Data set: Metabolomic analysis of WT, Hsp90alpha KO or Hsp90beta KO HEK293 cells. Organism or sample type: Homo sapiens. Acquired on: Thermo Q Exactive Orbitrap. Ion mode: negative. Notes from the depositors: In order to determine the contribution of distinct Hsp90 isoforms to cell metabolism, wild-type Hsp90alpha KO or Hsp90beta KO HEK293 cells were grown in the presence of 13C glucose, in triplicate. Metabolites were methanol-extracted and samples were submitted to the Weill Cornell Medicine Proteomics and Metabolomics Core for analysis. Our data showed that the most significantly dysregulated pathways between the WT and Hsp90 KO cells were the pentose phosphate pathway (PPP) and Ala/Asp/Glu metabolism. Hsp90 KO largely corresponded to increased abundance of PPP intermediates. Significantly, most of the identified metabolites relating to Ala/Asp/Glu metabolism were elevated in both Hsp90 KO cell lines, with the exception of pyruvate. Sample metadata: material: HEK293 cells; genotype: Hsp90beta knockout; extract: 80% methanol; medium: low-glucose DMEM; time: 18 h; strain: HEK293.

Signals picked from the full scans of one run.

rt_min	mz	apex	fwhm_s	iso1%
11.95	346.054	3.3e5	11	-
11.95	382.042	1.7e5	6	-
11.95	385.052	1.4e5	7	-
11.95	407.058	1.4e5	8	-
11.95	371.071	1.3e5	6	-
11.95	185.057	8.9e4	28	-
11.95	162.023	7.8e4	11	-
11.95	167.035	5.6e4	11	-
11.95	604.132	5.4e4	11	-
11.95	139.040	4.7e4	19	-
11.97	349.064	3.7e5	10	-
11.97	174.029	3.4e5	11	-
11.97	443.046	1.8e5	14	-
11.97	174.025	1.7e5	13	-
11.97	643.137	1.5e5	7	-
11.97	256.044	1.1e5	11	-
11.97	213.186	9.5e4	53	-
11.97	618.100	8.3e4	7	-
11.97	102.028	8.0e4	37	-
11.97	262.025	7.5e4	18	-
11.97	728.157	6.8e4	7	-
11.97	854.184	5.7e4	7	-
11.97	91.031	5.0e4	13	-
11.97	189.030	4.3e4	12	-
11.99	178.054	2.1e5	13	-
11.99	248.009	1.3e5	20	-
11.99	654.087	1.2e5	13	-
11.99	318.061	8.8e4	10	-
11.99	865.134	8.5e4	8	-
11.99	229.012	7.6e4	24	-
12.01	210.017	4.6e5	8	-
12.01	322.046	4.4e5	19	-
12.01	596.115	2.7e5	10	-
12.01	131.071	1.4e5	60	-
12.01	171.041	1.1e5	22	-
12.01	154.087	1.0e5	26	-
12.01	152.035	9.2e4	31	-
12.01	139.051	8.9e4	12	-
12.01	393.094	8.5e4	17	-
12.01	117.075	7.1e4	28	-
12.01	255.509	5.7e4	8	-
12.01	194.988	3.2e4	15	-
12.01	145.308	3.2e4	5	-
12.03	232.010	5.2e5	14	-
12.03	74.025	3.6e5	30	-
12.03	164.071	1.7e5	101	-
12.03	146.569	1.6e5	13	-
12.03	403.053	1.4e5	9	-
12.03	129.092	1.1e5	61	-
12.03	71.014	1.1e5	18	-
12.03	187.097	1.1e5	34	-
12.03	168.030	8.4e4	12	-
12.03	367.066	8.0e4	14	-
12.03	448.087	7.7e4	11	-
12.03	125.121	7.5e4	7	-
12.03	149.024	6.8e4	22	-
12.03	157.014	6.3e4	14	-
12.05	259.022	2.0e5	14	16
12.05	501.031	1.7e5	12	-
12.05	498.077	1.2e5	10	-
12.05	948.676	1.0e5	5	-
12.05	155.071	9.9e4	32	-
12.05	185.118	9.1e4	30	-
12.05	169.062	7.5e4	29	-
12.05	102.970	7.4e4	6	-
12.05	199.098	6.5e4	10	-
12.07	275.045	2.4e5	14	-
12.07	173.981	2.2e5	13	-
12.07	174.099	1.3e5	10	-
12.07	473.061	9.9e4	11	-
12.07	193.015	8.9e4	11	-
12.07	807.162	8.7e4	7	-
12.07	484.074	7.3e4	7	-
12.07	101.061	6.5e4	7	-
12.07	108.061	6.3e4	7	-
12.07	70.236	5.4e4	7	-
12.07	537.075	3.8e4	6	-
12.09	326.038	4.2e5	11	-
12.09	327.042	1.7e5	11	-
12.09	534.064	1.4e5	8	-
12.09	130.061	1.3e5	26	-
12.09	503.093	1.0e5	8	-
12.09	280.061	9.5e4	8	-
12.09	539.081	9.5e4	11	-
12.09	174.066	9.3e4	12	-
12.09	321.625	4.9e4	6	-
12.11	129.039	5.2e5	239	-
12.11	151.061	1.4e5	40	-
12.11	261.109	1.3e5	10	-
12.11	129.030	1.0e5	8	-
12.11	125.123	7.4e4	6	-
12.11	208.037	5.9e4	5	-
12.11	163.015	5.5e4	10	-
12.11	165.067	5.2e4	35	-
12.13	112.052	3.8e5	20	-
12.13	642.080	2.3e5	10	-
12.13	260.089	2.1e5	12	-
12.13	848.112	2.0e5	11	28
12.13	508.012	1.3e5	10	-
12.13	265.043	8.7e4	11	-
12.13	138.031	6.5e4	6	-
12.13	220.887	5.2e4	10	-
12.13	331.000	4.8e4	20	-
12.15	127.015	5.1e5	45	-
12.15	430.035	4.6e5	15	-
12.15	347.049	3.0e5	6	-
12.15	613.144	2.8e5	13	29
12.15	730.086	2.2e5	6	-
12.15	233.078	1.8e5	11	-
12.15	616.154	1.5e5	10	-
12.15	344.038	1.4e5	6	-
12.15	817.123	1.4e5	10	-
12.15	169.087	9.6e4	111	-
12.15	618.161	9.0e4	7	-
12.15	362.103	6.0e4	10	-
12.15	140.047	5.8e4	14	-
12.15	307.997	3.6e4	12	-
12.17	333.059	5.0e5	12	15
12.17	155.002	3.9e5	20	-
12.17	131.035	3.6e5	88	-
12.17	168.991	1.8e5	10	-
12.17	100.004	1.4e5	376	-
12.17	250.049	8.8e4	7	-
12.17	735.043	8.2e4	5	-
12.17	329.987	7.9e4	6	-
12.17	640.072	6.8e4	11	-
12.17	201.052	5.9e4	8	-
12.17	171.078	4.8e4	14	-
12.17	100.040	4.6e4	32	-
12.19	303.536	4.2e5	12	-
12.19	194.013	4.2e5	11	-
12.19	172.001	3.8e5	11	-
12.19	617.023	3.7e5	5	-
12.19	308.052	2.6e5	10	29
12.19	241.059	1.6e5	10	-
12.19	389.133	9.8e4	7	-
12.19	145.087	7.4e4	36	-
12.19	183.004	6.7e4	12	-
12.19	166.051	6.1e4	34	-
12.19	94.030	5.9e4	14	-
12.19	127.076	4.4e4	11	-
12.19	181.025	3.6e4	18	-
12.21	269.978	4.6e5	7	-
12.21	304.038	3.4e5	11	46
12.21	154.015	2.4e5	344	-
12.21	421.005	2.2e5	7	-
12.21	621.981	2.1e5	6	-
12.21	113.024	1.9e5	373	-
12.21	247.039	1.7e5	8	-
12.21	525.941	1.1e5	4	-
12.21	423.012	8.0e4	6	-
12.21	122.033	5.7e4	8	-
12.21	199.134	5.6e4	11	-
12.23	319.037	4.3e5	11	20
12.23	277.033	2.5e5	14	-
12.23	529.015	2.3e5	7	-
12.23	601.938	2.3e5	8	-
12.23	266.968	2.0e5	6	-
12.23	704.060	1.8e5	10	-
12.23	130.061	1.3e5	10	-
12.23	94.972	1.2e5	57	-
12.23	369.994	1.1e5	7	-
12.23	171.020	1.1e5	38	-
12.23	360.002	1.0e5	8	-
12.23	367.954	9.1e4	5	-
12.23	388.065	8.0e4	5	-
12.25	408.011	4.3e5	12	-
12.25	231.027	3.1e5	11	-
12.25	280.035	2.2e5	27	-
12.25	398.026	2.1e5	11	-
12.25	224.023	1.9e5	8	-
12.25	219.062	1.4e5	13	-
12.25	95.025	1.2e5	19	-
12.25	262.093	1.2e5	12	-
12.25	96.978	1.1e5	8	-
12.25	184.061	6.3e4	13	-
12.25	231.018	5.6e4	6	-
12.27	96.964	3.7e5	13	-
12.27	73.029	3.5e5	57	-
12.27	246.073	1.8e5	16	-
12.27	140.035	1.6e5	109	-
12.27	110.036	1.4e5	20	-
12.27	164.035	9.9e4	11	-
12.29	300.049	1.5e5	13	-
12.29	234.028	1.3e5	14	-
12.29	345.008	1.0e5	18	-
12.29	149.036	4.4e4	22	-
12.31	292.910	5.3e5	12	-
12.31	176.944	5.1e5	10	-
12.31	97.974	3.9e5	18	-
12.31	194.876	3.2e5	16	-
12.31	329.004	1.7e5	12	-
12.31	176.923	1.5e5	15	-
12.31	527.904	1.2e5	19	-
12.31	332.006	1.1e5	11	-
12.31	307.676	5.2e4	7	-
12.31	267.962	4.7e4	24	-
12.31	616.953	3.6e4	5	-
12.33	174.947	5.1e5	34	-
12.33	214.996	1.8e5	10	-
